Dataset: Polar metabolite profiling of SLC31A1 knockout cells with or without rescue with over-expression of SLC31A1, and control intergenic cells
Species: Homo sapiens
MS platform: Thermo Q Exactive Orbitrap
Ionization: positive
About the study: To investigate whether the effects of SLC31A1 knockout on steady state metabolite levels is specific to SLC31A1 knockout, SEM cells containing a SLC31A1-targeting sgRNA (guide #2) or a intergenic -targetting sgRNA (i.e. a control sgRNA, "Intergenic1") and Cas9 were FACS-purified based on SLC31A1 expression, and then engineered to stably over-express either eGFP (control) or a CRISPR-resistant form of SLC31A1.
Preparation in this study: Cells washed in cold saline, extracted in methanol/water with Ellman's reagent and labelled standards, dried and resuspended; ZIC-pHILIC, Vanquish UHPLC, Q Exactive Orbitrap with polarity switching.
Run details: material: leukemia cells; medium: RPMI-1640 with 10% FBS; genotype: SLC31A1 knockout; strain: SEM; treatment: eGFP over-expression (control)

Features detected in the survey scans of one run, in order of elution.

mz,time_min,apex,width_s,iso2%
563.978,13.08,2.1e6,16,17
545.965,13.08,1.4e6,16,17
586.994,13.08,9.5e5,16,15
562.994,13.08,4.8e5,13,-
585.960,13.08,3.1e5,16,-
567.948,13.08,3.0e5,16,-
581.005,13.08,2.5e5,13,-
250.038,13.11,3.8e5,13,-
377.119,13.11,2.4e5,11,-
152.057,13.27,8.3e5,34,-
192.098,13.27,2.9e5,24,-
779.247,13.35,1.8e5,33,-
216.632,13.43,3.2e5,18,-
857.572,13.46,2.1e5,39,-
780.066,13.46,2.1e5,13,-
714.811,13.49,6.2e5,36,-
715.061,13.49,2.5e5,44,-
779.976,13.49,1.8e5,28,-
714.561,13.51,6.5e5,32,-
779.520,13.51,6.0e5,28,-
714.393,13.51,2.6e5,34,-
129.139,13.54,1.4e6,41,-
714.727,13.54,8.0e5,37,-
101.071,13.57,6.0e5,41,-
144.077,13.57,3.1e5,31,-
176.092,13.57,2.1e5,32,-
779.338,13.62,3.6e5,33,-
204.171,13.62,2.4e5,36,-
779.702,13.65,4.8e5,32,-
126.066,13.65,4.4e5,34,-
779.884,13.65,3.1e5,26,-
136.100,13.65,2.8e5,21,-
129.102,13.65,2.4e5,24,-
779.428,13.68,6.1e5,31,-
154.124,13.68,6.0e5,18,-
84.081,13.68,3.8e5,23,-
90.095,13.68,3.4e5,19,-
714.644,13.70,7.3e5,52,-
187.144,13.70,3.5e5,453,-
128.071,13.70,1.8e5,88,-
304.066,13.73,2.1e6,11,-
366.041,13.73,7.8e5,15,-
665.129,13.73,7.4e5,10,-
276.071,13.73,6.2e5,11,-
286.056,13.73,5.7e5,11,-
779.611,13.73,5.5e5,54,-
128.107,13.73,3.5e5,453,-
388.023,13.73,3.4e5,13,-
258.061,13.73,3.2e5,11,-
194.045,13.73,3.1e5,13,-
212.055,13.73,3.0e5,11,-
857.371,13.73,2.6e5,31,-
425.140,13.73,2.2e5,11,-
555.147,13.73,2.2e5,10,-
857.670,13.76,2.4e5,8,-
385.073,13.76,1.7e5,13,-
779.793,13.81,3.5e5,54,-
70.065,13.95,3.7e5,8,-
157.108,13.97,2.8e5,6,-
175.109,14.00,1.1e6,24,-
175.182,14.00,3.2e5,29,-
115.123,14.05,1.1e6,250,-
70.065,14.05,6.2e5,6,-
714.477,14.05,4.5e5,19,-
185.117,14.05,3.1e5,21,-
138.105,14.05,3.0e5,10,-
621.319,14.05,2.5e5,11,-
175.146,14.05,2.2e5,13,-
175.113,14.08,2.1e6,23,-
175.059,14.08,5.2e5,15,-
253.096,14.08,4.5e5,19,-
120.102,14.08,3.8e5,231,-
175.103,14.08,3.6e5,13,-
857.471,14.08,2.6e5,6,-
709.649,14.08,2.4e5,16,-
130.097,14.11,2.4e6,11,-
116.071,14.11,2.3e6,6,-
175.111,14.11,2.2e6,24,-
175.106,14.14,3.7e5,19,-
175.140,14.14,2.7e5,11,-
114.103,14.14,2.4e5,26,-
101.090,14.14,1.7e5,31,-
197.101,14.16,9.1e5,19,-
184.130,14.16,8.3e5,23,-
157.108,14.16,4.9e5,23,-
219.083,14.16,4.7e5,18,-
185.118,14.16,4.3e5,18,-
219.109,14.16,3.9e5,16,-
113.071,14.16,3.9e5,65,-
386.207,14.16,2.5e5,15,-
207.109,14.16,2.4e5,11,-
131.081,14.19,8.3e5,50,-
175.056,14.19,5.1e5,15,-
122.084,14.19,3.7e5,26,-
710.508,14.19,2.3e5,19,-
248.197,14.19,1.9e5,67,-
175.101,14.19,1.7e5,16,-
175.125,14.22,1.5e6,23,-
127.098,14.22,1.2e6,8,-
138.105,14.22,5.4e5,24,-
185.136,14.22,4.9e5,23,-
167.104,14.22,4.1e5,24,-
175.134,14.22,3.7e5,23,-
714.643,14.24,7.2e5,15,-
112.087,14.24,4.6e5,36,-
187.131,14.24,2.9e5,21,-
177.119,14.24,2.3e5,21,-
827.755,14.24,2.2e5,23,-
129.139,14.27,1.5e6,24,-
185.138,14.27,2.2e5,28,-
87.092,14.30,1.3e6,29,-
185.120,14.30,3.3e5,24,-
174.088,14.30,2.4e5,24,-
172.108,14.30,2.0e5,44,-
73.076,14.30,1.8e5,15,-
252.164,14.46,3.5e5,23,-
145.108,14.46,1.8e5,33,-
136.103,14.49,5.0e5,34,-
779.884,14.49,1.8e5,18,-
189.135,14.60,2.0e6,18,-
125.082,15.06,2.0e5,60,-
89.071,15.22,2.6e5,47,-
287.244,15.22,1.9e5,59,-
104.071,15.30,1.7e6,180,-
87.092,15.30,1.3e6,190,-
247.202,15.30,1.8e5,469,-
257.933,15.44,7.9e5,23,-
262.888,15.44,2.4e5,21,-
284.870,15.47,2.1e5,20,-
158.165,15.55,2.3e6,93,-
116.045,15.55,1.8e5,39,-
114.091,15.85,1.5e6,191,-
172.133,15.88,2.1e6,454,-
115.123,15.88,9.7e5,220,-
117.066,15.88,7.4e5,62,-
153.113,15.88,7.0e5,98,-
168.138,15.88,6.3e5,459,-
177.087,15.90,7.6e5,36,-
140.082,15.90,2.7e5,39,-
159.076,15.99,3.6e5,38,-
146.092,16.18,1.9e5,88,-
710.222,16.39,1.8e5,20,-
176.103,16.48,1.3e6,28,-
147.076,16.67,3.8e5,38,-
170.117,16.75,2.9e5,453,-
109.101,17.00,3.8e5,459,-
163.071,17.00,2.8e5,26,-
164.103,17.00,2.0e5,48,-
173.117,17.10,1.8e5,196,-
392.288,17.13,3.3e5,461,-
75.055,17.16,3.2e5,33,-
173.136,17.16,2.3e5,438,-
197.017,17.16,2.3e5,157,-
128.953,17.30,2.2e6,43,-
143.040,17.30,8.1e5,185,-
374.904,17.30,2.6e5,85,-
119.040,17.30,2.3e5,120,-
445.978,17.30,2.0e5,242,-
105.066,17.40,1.4e6,28,-
198.001,17.40,2.1e5,193,-
135.076,17.46,1.3e6,28,-
165.087,17.51,1.9e6,28,-
112.112,17.51,1.0e6,141,-
202.216,17.62,5.9e5,175,-
140.971,17.65,4.8e5,40,-
250.051,17.65,2.6e5,8,-
130.958,17.68,1.5e6,6,-
194.115,17.68,1.2e6,35,-
180.964,17.68,4.9e5,37,-
226.936,17.68,2.4e5,35,-
484.896,17.68,2.3e5,6,-
73.084,17.70,2.9e5,104,-
209.126,17.70,2.2e5,14,-
160.181,17.70,1.7e5,42,-
186.944,17.73,3.4e5,35,-
413.266,17.73,2.9e5,33,-
292.908,17.73,2.2e5,30,-
256.058,17.73,2.2e5,19,-
296.052,17.73,2.0e5,13,-
234.902,17.76,3.5e5,10,-
128.946,17.78,1.3e6,14,-
128.914,17.78,1.0e6,21,-
128.963,17.78,6.6e5,24,-
678.771,17.78,4.6e5,19,-
332.869,17.78,3.1e5,16,-
261.121,17.78,2.8e5,37,-
253.931,17.78,2.2e5,24,-
212.033,17.81,1.7e6,22,-
488.843,17.81,8.1e5,19,-
835.758,17.81,6.0e5,14,-
833.784,17.81,5.8e5,17,-
102.974,17.81,5.0e5,17,-
509.850,17.81,4.7e5,22,-
919.739,17.81,2.7e5,14,-
423.880,17.81,2.6e5,21,-
572.806,17.81,2.0e5,21,-
236.073,17.81,1.7e5,13,-
541.819,17.84,1.1e6,11,-
848.721,17.84,8.6e5,16,-
656.803,17.84,7.0e5,17,-
